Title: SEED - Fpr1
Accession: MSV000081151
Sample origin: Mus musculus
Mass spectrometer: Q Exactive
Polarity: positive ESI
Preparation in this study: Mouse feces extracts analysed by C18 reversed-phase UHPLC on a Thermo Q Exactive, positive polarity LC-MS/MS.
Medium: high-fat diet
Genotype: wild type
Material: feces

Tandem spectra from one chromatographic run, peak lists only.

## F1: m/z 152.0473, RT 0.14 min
medium (5-20%) at m/z 58.0656 84.9598 88.9525 113.9638 128.0193.
strong (20-50%) at m/z 59.0734 70.9421 129.9789.
very strong (>50%) at m/z 111.9684 152.0473.

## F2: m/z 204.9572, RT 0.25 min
weak (<5%) at m/z 72.0811.
medium (5-20%) at m/z 181.9794 199.9901.
very strong (>50%) at m/z 90.9767.

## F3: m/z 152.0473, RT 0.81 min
medium (5-20%) at m/z 58.0656 84.9598 88.9523 107.9600 128.0192.
strong (20-50%) at m/z 59.0734 70.9421 129.9789.
very strong (>50%) at m/z 111.9684 152.0473.

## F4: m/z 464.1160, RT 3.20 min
weak (<5%) at m/z 120.0808 441.0995.
medium (5-20%) at m/z 86.0965 254.0699 341.1183 360.1307.
strong (20-50%) at m/z 377.1382.
very strong (>50%) at m/z 359.1280.

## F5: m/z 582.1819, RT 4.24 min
weak (<5%) at m/z 405.1537 407.1703 426.1816 461.1984.
medium (5-20%) at m/z 423.1615 444.1919 541.1547.
strong (20-50%) at m/z 425.1782.
very strong (>50%) at m/z 443.1882.

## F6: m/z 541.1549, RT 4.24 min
weak (<5%) at m/z 405.1509 421.1489 541.1575.
medium (5-20%) at m/z 407.1665 423.1614 442.1813 444.1904 461.1963.
strong (20-50%) at m/z 425.1783.
very strong (>50%) at m/z 443.1880.

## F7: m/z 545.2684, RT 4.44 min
medium (5-20%) at m/z 407.1648 425.1760 428.1956 446.2053 459.1822 463.2143 504.2408.
strong (20-50%) at m/z 409.1831.
very strong (>50%) at m/z 427.1932 445.2037.

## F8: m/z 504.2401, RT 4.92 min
weak (<5%) at m/z 443.1871.
medium (5-20%) at m/z 405.1503 425.1780 428.1961 446.2077 463.2139.
strong (20-50%) at m/z 407.1670 409.1828.
very strong (>50%) at m/z 427.1931 445.2039.

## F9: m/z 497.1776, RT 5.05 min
weak (<5%) at m/z 165.0914 201.1262 429.1008 455.3106.
medium (5-20%) at m/z 334.1522.
strong (20-50%) at m/z 331.1335 351.1608.
very strong (>50%) at m/z 333.1506.

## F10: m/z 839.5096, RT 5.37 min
medium (5-20%) at m/z 258.0352 386.0067 409.1843 412.2019 430.2102 588.5427 693.2939 721.2631.
very strong (>50%) at m/z 411.1970 429.2105.

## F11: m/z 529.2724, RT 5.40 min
medium (5-20%) at m/z 409.1822 412.2016 430.2111 446.2117 470.2354 488.2463.
strong (20-50%) at m/z 140.0682 447.2187.
very strong (>50%) at m/z 411.1980 429.2086.

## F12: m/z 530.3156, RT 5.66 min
medium (5-20%) at m/z 379.2990 398.3117 412.2013 430.2157 447.2185 448.2199.
strong (20-50%) at m/z 411.1970 415.3197 429.2081.
very strong (>50%) at m/z 397.3103.

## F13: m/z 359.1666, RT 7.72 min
weak (<5%) at m/z 163.0753 168.9948 192.9943 199.0043 211.0047 213.0372 357.1494.
medium (5-20%) at m/z 164.9997 209.0260.
very strong (>50%) at m/z 359.1672.

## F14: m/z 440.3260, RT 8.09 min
weak (<5%) at m/z 90.9766 159.0374 160.0496 176.0443 199.0733 306.2833.
medium (5-20%) at m/z 158.0339 305.2809.
very strong (>50%) at m/z 440.3261.

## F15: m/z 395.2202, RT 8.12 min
strong (20-50%) at m/z 116.9721 158.9947 173.0106 177.0054 187.0262 313.1652 349.1892.
very strong (>50%) at m/z 174.9900 189.0055 331.1777.

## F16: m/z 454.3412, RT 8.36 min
weak (<5%) at m/z 57.0703 80.9482 90.9766 173.0535 174.0642 213.0885.
medium (5-20%) at m/z 172.0492 305.2806.
very strong (>50%) at m/z 454.3415.

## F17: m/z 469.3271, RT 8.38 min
medium (5-20%) at m/z 57.0706 80.9480 90.9765 140.0682 147.9405 231.1994 276.8318 302.7157.
strong (20-50%) at m/z 469.3298.
very strong (>50%) at m/z 187.0365.

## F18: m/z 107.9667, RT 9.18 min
strong (20-50%) at m/z 69.0453 80.0496 81.0448 93.0574.
very strong (>50%) at m/z 86.0066.

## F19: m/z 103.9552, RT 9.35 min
weak (<5%) at m/z 59.0608 60.0449.
medium (5-20%) at m/z 60.0811 64.0162.
very strong (>50%) at m/z 62.9294.
